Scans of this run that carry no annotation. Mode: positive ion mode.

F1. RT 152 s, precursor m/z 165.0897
moz: [147.1023, 165.0865]
rel_int: [9, 100]

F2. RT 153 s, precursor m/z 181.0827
moz: [105.0405, 113.9628, 121.1039, 123.0820, 136.0537, 137.0939, 141.9536, 163.0995, 168.0439, 181.0860]
rel_int: [16, 16, 13, 12, 13, 23, 9, 13, 9, 100]

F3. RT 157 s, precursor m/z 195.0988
moz: [89.0624, 135.0769, 195.0990]
rel_int: [26, 14, 100]

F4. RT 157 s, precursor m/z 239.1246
moz: [98.9951, 99.0429, 105.0358, 113.0571, 117.0757, 117.0946, 123.1134, 163.0686, 164.0881, 165.0777, 175.1147, 176.1537, 192.0985, 239.1240]
rel_int: [17, 18, 45, 19, 14, 20, 14, 88, 21, 18, 21, 17, 16, 100]

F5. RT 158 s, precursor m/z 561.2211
moz: [167.0631, 195.0374, 213.0438, 218.0670, 231.0435, 247.0312, 249.0665, 337.1148, 386.1426, 387.1317, 388.0771, 388.1353, 403.1040, 405.1374]
rel_int: [6, 4, 8, 4, 16, 5, 22, 8, 4, 100, 4, 19, 4, 7]

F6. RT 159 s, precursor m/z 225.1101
moz: [97.1001, 99.0480, 106.0388, 109.0589, 123.0711, 127.0738, 127.1083, 141.0861, 167.0781, 187.0586, 207.1351, 209.1382, 223.0866, 225.1111]
rel_int: [7, 30, 9, 7, 8, 13, 9, 9, 7, 7, 16, 7, 5, 100]

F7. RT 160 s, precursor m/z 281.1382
moz: [143.1121, 163.1588, 166.0560, 174.1106, 179.0009, 213.1952, 227.0093, 235.1917, 247.0779, 263.2354, 265.1508, 265.2521, 279.1186, 281.1349]
rel_int: [10, 14, 19, 33, 15, 10, 9, 10, 15, 15, 14, 21, 12, 100]

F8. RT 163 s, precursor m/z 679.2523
moz: [249.1117, 337.1049, 338.1083, 339.1180, 363.1353, 365.1335, 366.0838, 366.1422, 367.1493]
rel_int: [5, 51, 11, 2, 2, 100, 3, 22, 3]

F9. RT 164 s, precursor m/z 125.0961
moz: [107.0821, 125.0982]
rel_int: [19, 100]

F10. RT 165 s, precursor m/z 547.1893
moz: [204.1612, 233.0755, 337.1044, 338.1060, 365.1306, 545.1347, 545.1937]
rel_int: [2, 13, 100, 21, 3, 4, 5]

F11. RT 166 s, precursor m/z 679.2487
moz: [337.0318, 337.1031, 338.1039, 365.0403, 365.1330, 366.1408, 367.1366]
rel_int: [3, 59, 11, 3, 100, 25, 3]

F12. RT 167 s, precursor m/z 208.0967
moz: [106.0721, 109.0603, 123.0670, 123.1076, 145.1057, 149.0898, 149.1012, 162.0113, 166.0565, 166.0951, 173.1348, 182.0466]
rel_int: [100, 85, 76, 33, 97, 100, 89, 100, 42, 68, 68, 80]

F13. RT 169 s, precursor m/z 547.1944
moz: [233.0777, 234.0911, 285.0691, 307.1548, 337.1041, 338.1047, 339.1092, 382.0849, 545.1900]
rel_int: [12, 3, 2, 2, 100, 14, 3, 3, 3]

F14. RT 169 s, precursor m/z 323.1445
moz: [163.1544, 189.0857, 191.1544, 193.0480, 210.1166, 217.1373, 235.0490, 248.1381, 249.1629, 255.9774, 303.2006, 321.1394, 321.2409, 323.1460]
rel_int: [10, 7, 10, 7, 9, 7, 8, 8, 11, 8, 8, 30, 17, 100]

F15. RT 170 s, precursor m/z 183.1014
moz: [81.0712, 89.9414, 97.0690, 97.9683, 125.0532, 147.0789, 159.9733, 165.1019, 167.0849, 167.1040, 168.0668, 170.0448, 177.9457, 183.0994]
rel_int: [10, 14, 15, 12, 11, 9, 14, 12, 12, 10, 10, 16, 9, 100]

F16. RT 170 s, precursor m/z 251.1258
moz: [123.0798, 153.1219, 175.1033, 189.0408, 195.1405, 197.1078, 218.0802, 227.1669, 233.1026, 233.1399, 241.0357, 247.0659, 248.9966, 249.1155]
rel_int: [90, 79, 65, 68, 94, 53, 82, 56, 53, 63, 65, 100, 58, 100]

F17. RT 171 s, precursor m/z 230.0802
moz: [99.0358, 103.0685, 105.0401, 107.0540, 138.1369, 153.0191, 178.9850, 186.0764, 189.0439, 189.1272, 196.0155, 211.1380, 214.9870, 215.0163]
rel_int: [36, 48, 76, 100, 41, 59, 67, 86, 35, 64, 47, 39, 88, 35]

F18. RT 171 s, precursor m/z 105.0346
moz: [105.0321, 105.0681, 105.0941, 105.2844]
rel_int: [100, 50, 7, 5]

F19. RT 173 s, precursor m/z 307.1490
moz: [103.0405, 106.0315, 140.1198, 167.1087, 181.0238, 217.0703, 229.0422, 245.0228, 263.1077, 267.0739, 283.0309, 288.1896, 289.1423, 307.1532]
rel_int: [17, 15, 13, 11, 12, 14, 11, 13, 18, 11, 20, 15, 22, 100]

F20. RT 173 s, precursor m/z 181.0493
moz: [97.0655, 99.0325, 107.0712, 110.0405, 113.9683, 138.0197, 148.9427, 153.0529, 157.9753, 159.9702, 163.1329, 181.0468]
rel_int: [6, 4, 5, 6, 4, 1, 3, 4, 3, 4, 19, 100]

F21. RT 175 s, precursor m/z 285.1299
moz: [95.0888, 99.0402, 111.1202, 115.0643, 122.0893, 181.0890, 209.1031, 225.2235, 226.1861, 253.0705, 266.2710, 267.1651, 275.0767, 277.1209]
rel_int: [59, 54, 56, 62, 60, 69, 59, 55, 92, 56, 100, 84, 70, 57]

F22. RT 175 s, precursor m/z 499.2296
moz: [181.0488, 182.0536, 185.1107, 199.0614, 267.0885, 267.1582, 325.0632, 325.0905, 337.1051, 338.1089, 339.1140, 343.1026, 344.1068, 497.2022]
rel_int: [100, 10, 8, 14, 3, 4, 3, 4, 97, 24, 5, 15, 6, 4]

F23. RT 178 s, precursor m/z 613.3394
moz: [267.1572, 268.1557, 269.1157, 269.1617, 275.1263, 297.1422, 337.0921, 365.1255, 367.1700, 369.2251, 611.2054, 611.3182, 611.3496, 613.3322]
rel_int: [46, 28, 6, 9, 6, 6, 7, 9, 6, 6, 6, 6, 5, 100]

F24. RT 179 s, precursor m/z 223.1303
moz: [95.0902, 105.0665, 123.0772, 137.1026, 147.1203, 162.0821, 163.0741, 163.1147, 178.1402, 185.0272, 205.0838, 219.0013, 221.0623, 223.1308]
rel_int: [10, 9, 11, 5, 2, 9, 4, 12, 9, 11, 7, 5, 3, 100]

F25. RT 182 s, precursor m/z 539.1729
moz: [181.0514, 181.0819, 185.0486, 227.1345, 267.1674, 270.1385, 291.1284, 302.0930, 329.0872, 337.1053, 338.1067, 352.0827, 365.1368, 539.1748]
rel_int: [11, 6, 5, 5, 7, 5, 5, 5, 11, 15, 8, 4, 7, 100]

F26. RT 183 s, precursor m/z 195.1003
moz: [119.0851, 121.0702, 166.1160, 176.0675, 193.0771, 195.0984]
rel_int: [12, 10, 18, 22, 8, 100]

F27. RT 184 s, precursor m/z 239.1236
moz: [81.0752, 105.0304, 117.0821, 119.0902, 161.0569, 163.0682, 164.0821, 175.0784, 176.1563, 203.0589, 209.0801, 220.0936, 221.1207, 233.0511]
rel_int: [35, 28, 33, 23, 23, 100, 28, 17, 23, 18, 18, 16, 43, 22]

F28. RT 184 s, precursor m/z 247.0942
moz: [101.0981, 144.0774, 173.1204, 192.0763, 215.0492, 217.0642, 228.1602, 229.1407, 230.1344, 231.1530, 247.0934]
rel_int: [24, 31, 18, 16, 16, 5, 12, 36, 20, 15, 100]

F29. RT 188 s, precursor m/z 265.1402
moz: [97.1051, 107.0886, 139.0891, 152.1425, 167.0984, 174.9959, 175.0682, 207.1440, 209.1197, 221.1155, 246.1113, 249.0785, 249.1256, 265.1397]
rel_int: [1, 2, 1, 1, 1, 1, 1, 1, 4, 2, 1, 2, 5, 100]

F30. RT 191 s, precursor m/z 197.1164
moz: [105.0305, 109.0999, 111.0754, 125.0682, 173.0800, 178.0465, 181.1179, 181.1586, 197.1142]
rel_int: [14, 5, 9, 8, 6, 7, 15, 8, 100]

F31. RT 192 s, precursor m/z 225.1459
moz: [119.0928, 121.1051, 149.0816, 159.9501, 163.1036, 167.0759, 179.9711, 181.1214, 183.1031, 191.1085, 206.0864, 207.0802, 209.1606, 225.1449]
rel_int: [18, 22, 25, 22, 12, 15, 16, 12, 13, 14, 14, 15, 16, 100]

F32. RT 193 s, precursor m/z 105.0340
moz: [104.1033, 104.9865, 105.0345, 105.0627]
rel_int: [13, 14, 100, 14]

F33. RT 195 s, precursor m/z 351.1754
moz: [122.0266, 145.0737, 153.0946, 161.0642, 179.0646, 185.1188, 227.1350, 305.1776, 327.1315, 333.1322, 333.1950, 349.1649, 349.2008, 351.1783]
rel_int: [13, 12, 11, 14, 16, 12, 12, 11, 12, 13, 13, 31, 49, 100]

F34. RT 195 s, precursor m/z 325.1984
moz: [164.1088, 165.0873, 181.0473, 196.0579, 198.0909, 223.2121, 225.1154, 298.0389, 301.0722, 303.1837, 310.0599, 323.1502, 323.1810, 325.2029]
rel_int: [10, 9, 79, 10, 11, 11, 10, 12, 12, 10, 9, 13, 24, 100]

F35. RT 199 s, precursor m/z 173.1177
moz: [95.0857, 97.0975, 104.0075, 109.1030, 120.0856, 127.1068, 137.0901, 150.0125, 153.9585, 155.0618, 155.0907, 155.1127, 168.0212, 173.1149]
rel_int: [15, 14, 14, 20, 11, 11, 7, 10, 7, 13, 12, 24, 6, 100]

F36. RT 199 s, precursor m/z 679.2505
moz: [337.1029, 338.1078, 365.1357, 366.1395, 367.1499]
rel_int: [52, 9, 100, 21, 4]

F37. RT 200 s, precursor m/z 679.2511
moz: [335.1764, 337.1024, 338.1017, 363.1727, 365.1345, 365.1903, 366.0737, 366.1352, 367.1314, 367.2027, 368.2089]
rel_int: [4, 57, 9, 2, 100, 3, 3, 21, 4, 4, 2]

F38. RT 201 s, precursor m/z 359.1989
moz: [99.0489, 105.0364, 105.0744, 149.0577, 163.0750, 169.0828, 172.0816, 178.0912, 185.1190, 206.1125, 264.0260, 305.1753, 333.1252, 339.1927]
rel_int: [13, 21, 16, 14, 100, 13, 13, 13, 13, 13, 13, 13, 14, 16]

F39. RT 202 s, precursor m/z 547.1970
moz: [233.0771, 307.0692, 335.1439, 336.9903, 337.0172, 337.1020, 338.1049, 339.1068]
rel_int: [17, 2, 2, 2, 3, 100, 21, 5]

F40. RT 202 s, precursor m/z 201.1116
moz: [83.0823, 97.9978, 101.0619, 102.0601, 111.0450, 123.0799, 129.0516, 137.0985, 165.0899, 183.0959, 190.1022, 199.0702, 199.0878, 201.1152]
rel_int: [25, 30, 46, 26, 70, 21, 46, 20, 25, 39, 19, 28, 22, 100]

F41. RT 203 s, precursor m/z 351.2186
moz: [105.0354, 123.0824, 151.1015, 171.0827, 178.0622, 189.1373, 192.0791, 235.0963, 328.1508, 333.1364, 333.1691, 333.1958, 349.1441, 349.1997]
rel_int: [35, 27, 24, 23, 26, 24, 25, 38, 26, 27, 26, 45, 56, 100]

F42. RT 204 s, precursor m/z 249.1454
moz: [105.0782, 190.1518, 197.0161, 204.1681, 209.0865, 215.0023, 215.1157, 231.1146, 233.1758, 247.0878, 249.1438]
rel_int: [9, 18, 7, 2, 12, 9, 6, 10, 9, 11, 100]

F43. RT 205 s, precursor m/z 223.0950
moz: [99.0541, 114.0669, 158.0659, 177.1068, 178.1608, 181.1286, 189.1012, 193.0398, 197.1574, 204.1009, 205.1281, 206.1600, 207.1062, 216.9703]
rel_int: [84, 42, 57, 64, 48, 54, 83, 43, 100, 56, 90, 14, 79, 26]

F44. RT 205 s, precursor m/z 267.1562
moz: [99.0846, 109.1018, 129.0913, 163.1102, 207.0573, 231.1030, 233.1880, 234.0931, 243.0060, 243.0602, 250.1146, 250.1537, 251.2065, 267.1549]
rel_int: [7, 10, 8, 9, 7, 7, 8, 7, 7, 7, 6, 13, 7, 100]

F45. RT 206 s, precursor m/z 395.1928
moz: [127.1100, 151.1147, 168.1325, 175.1424, 185.1047, 185.1168, 197.0608, 233.0734, 289.0963, 331.1530, 337.1305, 360.1935, 393.1354, 393.2145]
rel_int: [45, 53, 45, 53, 56, 52, 50, 50, 48, 47, 52, 45, 77, 100]

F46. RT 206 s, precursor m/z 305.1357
moz: [96.0783, 163.0931, 183.0286, 185.1133, 205.1199, 230.1354, 231.0604, 241.0942, 261.1110, 269.1764, 273.1708, 280.0351, 281.0204, 303.1546]
rel_int: [60, 72, 97, 96, 87, 68, 80, 78, 100, 86, 65, 68, 65, 83]

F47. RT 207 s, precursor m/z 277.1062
moz: [106.0424, 109.0991, 149.1376, 169.0807, 181.0982, 193.1534, 201.1411, 204.1384, 225.0362, 233.0914, 235.0883, 255.0603, 255.1026, 273.1350]
rel_int: [64, 84, 78, 70, 90, 82, 98, 75, 84, 95, 100, 69, 78, 67]

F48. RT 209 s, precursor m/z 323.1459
moz: [75.0002, 81.0744, 105.0293, 181.0514, 197.0008, 209.1725, 221.9457, 247.1093, 247.2417, 266.1526, 281.0375, 293.0773, 305.2112, 323.1420]
rel_int: [9, 9, 9, 11, 9, 8, 7, 7, 11, 7, 9, 10, 8, 100]

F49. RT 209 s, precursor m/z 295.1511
moz: [133.0648, 135.1227, 159.1132, 163.0802, 215.0253, 217.1288, 249.1054, 277.2117, 278.1507, 279.0135, 286.1599, 293.1578, 293.1841, 295.1553]
rel_int: [11, 13, 13, 18, 16, 17, 17, 21, 20, 14, 15, 34, 15, 100]

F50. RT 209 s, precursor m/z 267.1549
moz: [172.0900, 183.1179, 185.1061, 187.1111, 188.1207, 201.1245, 202.1307, 229.1206, 248.1114, 248.1402, 249.1055, 249.1440, 265.2476, 267.1554]
rel_int: [9, 10, 10, 11, 9, 9, 11, 10, 9, 11, 11, 11, 9, 100]

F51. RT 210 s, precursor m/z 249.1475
moz: [99.0792, 111.0837, 139.1006, 151.0982, 171.0855, 174.0390, 178.1004, 188.0745, 188.1179, 189.1274, 207.0346, 210.0197, 241.0779, 244.0900]
rel_int: [48, 52, 45, 42, 44, 61, 68, 51, 50, 49, 53, 53, 100, 58]

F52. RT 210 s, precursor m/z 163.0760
moz: [105.0330, 105.0714, 106.0406, 153.0241, 163.0794]
rel_int: [55, 14, 13, 6, 100]

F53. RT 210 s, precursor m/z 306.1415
moz: [96.0413, 109.0900, 133.0324, 135.0751, 138.0606, 161.0923, 163.1197, 179.0065, 203.1191, 231.1476, 245.1074, 277.0848, 278.0931, 290.2321]
rel_int: [53, 50, 58, 56, 74, 48, 100, 53, 49, 56, 69, 91, 53, 43]

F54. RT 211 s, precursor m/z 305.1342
moz: [93.0661, 133.0892, 145.0799, 146.0839, 199.1023, 201.1299, 215.0002, 249.1866, 260.1591, 271.1710, 276.2562, 285.1293, 303.1584, 305.1348]
rel_int: [7, 6, 7, 7, 6, 6, 6, 6, 9, 6, 7, 8, 6, 100]

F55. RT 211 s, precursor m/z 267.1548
moz: [93.0720, 98.1046, 110.0316, 111.0544, 123.0833, 125.0997, 149.0966, 155.1106, 173.0916, 175.0544, 181.0876, 220.1370, 230.1228, 267.1549]
rel_int: [7, 9, 7, 8, 7, 6, 7, 8, 7, 6, 7, 7, 10, 100]

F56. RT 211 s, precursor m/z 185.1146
moz: [85.0296, 86.1021, 93.0672, 95.0697, 97.1040, 99.0808, 111.1089, 121.1009, 139.1154, 163.1210, 166.1238, 167.1097, 178.9789, 185.1122]
rel_int: [10, 8, 28, 12, 30, 8, 14, 11, 64, 17, 9, 15, 12, 100]

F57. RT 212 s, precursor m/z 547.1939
moz: [231.0967, 233.0790, 337.1036, 338.1075, 339.1186]
rel_int: [2, 10, 100, 19, 3]

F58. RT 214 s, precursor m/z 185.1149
moz: [85.0350, 97.0434, 111.0714, 125.0434, 127.0929, 131.0887, 133.1047, 139.1214, 162.0070, 163.1120, 167.0771, 181.0350, 181.1272, 185.1145]
rel_int: [9, 7, 8, 6, 5, 6, 6, 6, 5, 6, 5, 5, 6, 100]

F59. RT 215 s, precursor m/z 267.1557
moz: [91.0479, 106.0383, 137.0995, 155.1071, 181.0827, 201.0362, 223.0128, 225.0033, 248.0699, 249.1327, 250.1219, 251.0036, 251.1282, 267.1533]
rel_int: [10, 10, 11, 10, 10, 9, 9, 15, 12, 14, 9, 10, 17, 100]

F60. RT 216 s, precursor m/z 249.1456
moz: [97.0360, 125.1401, 143.0674, 165.0494, 171.1125, 179.0736, 215.0253, 225.1050, 230.0848, 233.1120, 233.1583, 236.0277, 245.0874, 249.1443]
rel_int: [15, 10, 10, 14, 13, 15, 14, 13, 12, 11, 13, 13, 18, 100]

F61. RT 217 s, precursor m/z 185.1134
moz: [105.0368, 107.0873, 127.0931, 145.0983, 149.1282, 163.1181, 181.1139, 185.1161]
rel_int: [9, 11, 11, 18, 3, 16, 19, 100]

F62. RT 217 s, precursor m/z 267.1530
moz: [121.0653, 165.0934, 167.0866, 179.0651, 185.1334, 188.1454, 193.0009, 248.1276, 248.1661, 250.1464, 251.1331, 263.0610, 264.0734, 267.1523]
rel_int: [7, 7, 7, 7, 9, 7, 8, 7, 8, 7, 7, 10, 8, 100]

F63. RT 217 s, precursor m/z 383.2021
moz: [163.0740, 165.0514, 167.0727, 183.1194, 185.1096, 209.0554, 241.1056, 321.1582, 327.1992, 347.1385, 381.0904, 381.1816, 381.2167, 383.2011]
rel_int: [40, 19, 23, 25, 19, 41, 20, 49, 20, 21, 21, 24, 55, 100]

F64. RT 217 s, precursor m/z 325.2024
moz: [95.0476, 125.1324, 134.0993, 193.1281, 199.1742, 201.0422, 221.1151, 291.2054, 292.1100, 307.1887, 309.2067, 323.1086, 323.1459, 323.1921]
rel_int: [36, 41, 35, 41, 34, 32, 34, 33, 38, 48, 40, 40, 68, 100]

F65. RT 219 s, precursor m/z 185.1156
moz: [85.0644, 91.0507, 107.0528, 121.0900, 139.1136, 143.0630, 149.0933, 157.1229, 163.1153, 166.0150, 167.0580, 167.0964, 173.0882, 185.1123]
rel_int: [6, 6, 4, 7, 7, 5, 6, 4, 11, 6, 7, 7, 8, 100]

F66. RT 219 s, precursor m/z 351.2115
moz: [99.0441, 133.1006, 147.1092, 151.0693, 211.0466, 211.1064, 211.1328, 317.2124, 327.0441, 349.0956, 349.1360, 349.1621, 349.1976, 351.2107]
rel_int: [13, 7, 7, 8, 7, 7, 9, 6, 8, 13, 19, 21, 37, 100]

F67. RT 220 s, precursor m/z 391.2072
moz: [84.0545, 97.0636, 163.0870, 165.1156, 191.0219, 235.0617, 249.1443, 251.0974, 374.2093, 375.1559, 389.1622, 389.1950, 389.2439, 391.2065]
rel_int: [14, 13, 9, 10, 14, 12, 14, 20, 9, 19, 9, 24, 11, 100]

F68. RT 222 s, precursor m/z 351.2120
moz: [101.0658, 111.0713, 147.0610, 153.0867, 164.0630, 177.1067, 237.0816, 283.0894, 287.1601, 331.2125, 333.2192, 333.2876, 349.1962, 351.2115]
rel_int: [3, 4, 3, 3, 3, 3, 3, 3, 3, 4, 3, 4, 21, 100]

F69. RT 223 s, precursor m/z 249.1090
moz: [133.0298, 137.0351, 169.0212, 187.0330, 215.0235, 232.1511, 247.1551]
rel_int: [100, 89, 68, 49, 88, 43, 32]

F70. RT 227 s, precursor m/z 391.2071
moz: [93.0683, 109.0626, 184.0751, 222.1274, 223.1161, 229.8954, 233.0746, 247.0986, 297.1272, 371.1810, 377.3055, 389.1865, 389.2238, 391.2045]
rel_int: [12, 15, 14, 12, 15, 12, 15, 12, 18, 13, 16, 16, 13, 100]

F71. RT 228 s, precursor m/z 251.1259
moz: [118.9081, 128.0252, 135.0709, 141.0513, 162.1007, 176.0813, 196.1208, 207.1362, 217.0756, 236.1162, 247.0883, 248.0994, 251.1273]
rel_int: [12, 4, 8, 8, 13, 9, 13, 13, 12, 5, 10, 7, 100]

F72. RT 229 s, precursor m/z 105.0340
moz: [85.3541, 105.0324]
rel_int: [5, 100]

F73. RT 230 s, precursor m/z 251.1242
moz: [95.0544, 105.0379, 107.0856, 125.0998, 151.1071, 191.1123, 192.1188, 196.0296, 201.0783, 204.1222, 207.0948, 213.0024, 232.1348, 247.0877]
rel_int: [64, 76, 59, 83, 64, 100, 49, 73, 73, 49, 53, 45, 53, 49]

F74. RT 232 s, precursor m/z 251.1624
moz: [99.0252, 186.0098, 193.1361, 197.1320, 209.0909, 217.1972, 228.0405, 235.1364, 247.0101, 249.0265]
rel_int: [100, 99, 58, 67, 65, 74, 22, 83, 90, 45]

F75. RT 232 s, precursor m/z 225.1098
moz: [95.0845, 109.0654, 123.0655, 123.0802, 155.1100, 196.9602, 207.1439, 208.0582, 209.1542, 209.1850, 214.0384, 220.0347]
rel_int: [70, 96, 65, 72, 99, 68, 84, 15, 100, 20, 57, 45]

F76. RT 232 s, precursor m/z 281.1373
moz: [111.1144, 123.0449, 139.1151, 151.0836, 157.1026, 222.1124, 245.0555, 245.1569, 245.2238, 261.1173, 263.1664, 263.2374, 265.2588, 279.1725]
rel_int: [66, 74, 63, 54, 56, 74, 79, 85, 87, 56, 100, 61, 63, 69]

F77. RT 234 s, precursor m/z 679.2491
moz: [337.1032, 338.1051, 365.1335, 366.1374, 367.1385]
rel_int: [50, 8, 100, 23, 6]

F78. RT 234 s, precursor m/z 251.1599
moz: [162.1092, 179.1149, 191.1084, 207.1165, 233.1552, 234.1707, 247.0374, 249.1395]
rel_int: [49, 47, 85, 55, 100, 57, 66, 67]

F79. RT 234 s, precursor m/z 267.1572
moz: [95.0488, 125.0642, 129.0587, 135.0738, 141.0910, 159.1270, 177.1163, 235.0415, 243.0871, 247.0872, 251.1209, 251.2047, 255.1268, 267.1554]
rel_int: [10, 10, 9, 8, 13, 9, 10, 10, 8, 8, 15, 17, 8, 100]

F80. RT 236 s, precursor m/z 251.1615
moz: [95.0876, 211.0938, 215.0232, 233.1329, 233.1657, 234.1459, 235.1601, 247.0802, 249.1375]
rel_int: [83, 100, 97, 48, 44, 67, 76, 84, 63]

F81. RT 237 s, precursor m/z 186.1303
moz: [135.0815, 151.0356, 163.0809, 163.1146, 167.1067, 169.0841, 169.1283, 181.0878, 181.1253, 186.1328]
rel_int: [17, 16, 32, 96, 21, 22, 52, 33, 65, 100]

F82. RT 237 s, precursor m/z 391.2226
moz: [173.0807, 195.0569, 233.0747, 245.1406, 261.9214, 277.0710, 317.1340, 318.2190, 355.2205, 362.1863, 369.2040, 373.1816, 373.2193, 389.1886]
rel_int: [25, 32, 55, 86, 29, 28, 31, 24, 32, 32, 24, 60, 100, 55]

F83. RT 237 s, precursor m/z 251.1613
moz: [123.1115, 133.0765, 165.0173, 207.1465, 235.0843, 243.0156]
rel_int: [31, 16, 100, 66, 89, 72]

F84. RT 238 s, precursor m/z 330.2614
moz: [95.0111, 149.0623, 158.1535, 159.1305, 159.1543, 175.0866, 249.1306, 285.1648, 293.2330, 294.2456, 295.1914, 295.2331, 312.1908, 330.2586]
rel_int: [9, 74, 64, 9, 20, 9, 9, 8, 8, 18, 23, 9, 8, 100]

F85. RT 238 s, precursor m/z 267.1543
moz: [159.1218, 160.0860, 165.1544, 183.1261, 209.1236, 212.1482, 231.0763, 233.1135, 233.1908, 238.1272, 249.1553, 251.1718, 263.0838, 265.1257]
rel_int: [51, 66, 68, 100, 44, 55, 56, 53, 47, 53, 86, 49, 82, 51]

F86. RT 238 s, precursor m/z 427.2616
moz: [99.0832, 203.1113, 211.1040, 235.1239, 269.0617, 333.1743, 353.3519, 379.1216, 391.2083, 400.1314, 409.2969, 425.1455, 425.1750, 425.2184]
rel_int: [56, 36, 37, 37, 39, 42, 52, 37, 37, 41, 56, 48, 62, 100]

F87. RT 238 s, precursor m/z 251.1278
moz: [130.0438, 133.1076, 141.0933, 151.1074, 164.9973, 174.1070, 183.0841, 191.1462, 211.0900, 216.0212, 235.1702, 243.0629, 245.0966, 249.0769]
rel_int: [66, 96, 63, 63, 75, 55, 70, 73, 41, 58, 41, 100, 37, 48]

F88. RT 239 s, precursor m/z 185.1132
moz: [97.0721, 145.0921, 149.1275, 150.1323, 163.0993, 167.1002, 185.1146]
rel_int: [17, 12, 14, 13, 13, 10, 100]

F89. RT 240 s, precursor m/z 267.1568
moz: [145.0896, 197.0248, 211.1037, 215.1069, 223.1443, 231.1312, 237.1038, 245.0513, 249.1129, 249.1371, 249.1658, 250.0390, 265.2245, 267.1556]
rel_int: [8, 10, 9, 6, 5, 7, 8, 14, 7, 5, 8, 10, 10, 100]

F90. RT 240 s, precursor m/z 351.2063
moz: [149.0486, 181.0642, 182.0523, 183.0984, 213.0982, 237.1102, 267.2024, 274.1497, 293.1886, 307.1578, 311.1939, 333.1939, 335.1853, 349.1968]
rel_int: [21, 18, 28, 31, 21, 19, 19, 18, 21, 18, 19, 38, 18, 100]

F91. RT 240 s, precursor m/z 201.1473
moz: [81.0443, 87.0301, 93.0637, 95.0871, 119.0849, 130.0270, 165.0835, 178.9965, 183.1076]
rel_int: [37, 74, 33, 84, 92, 100, 71, 61, 99]

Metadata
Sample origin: Homo sapiens
MS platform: maXis
Method: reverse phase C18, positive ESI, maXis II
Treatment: decomposition of donor body outdoors
Clinical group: deceased
Extract: 80% methanol
Material: skin swab
Study: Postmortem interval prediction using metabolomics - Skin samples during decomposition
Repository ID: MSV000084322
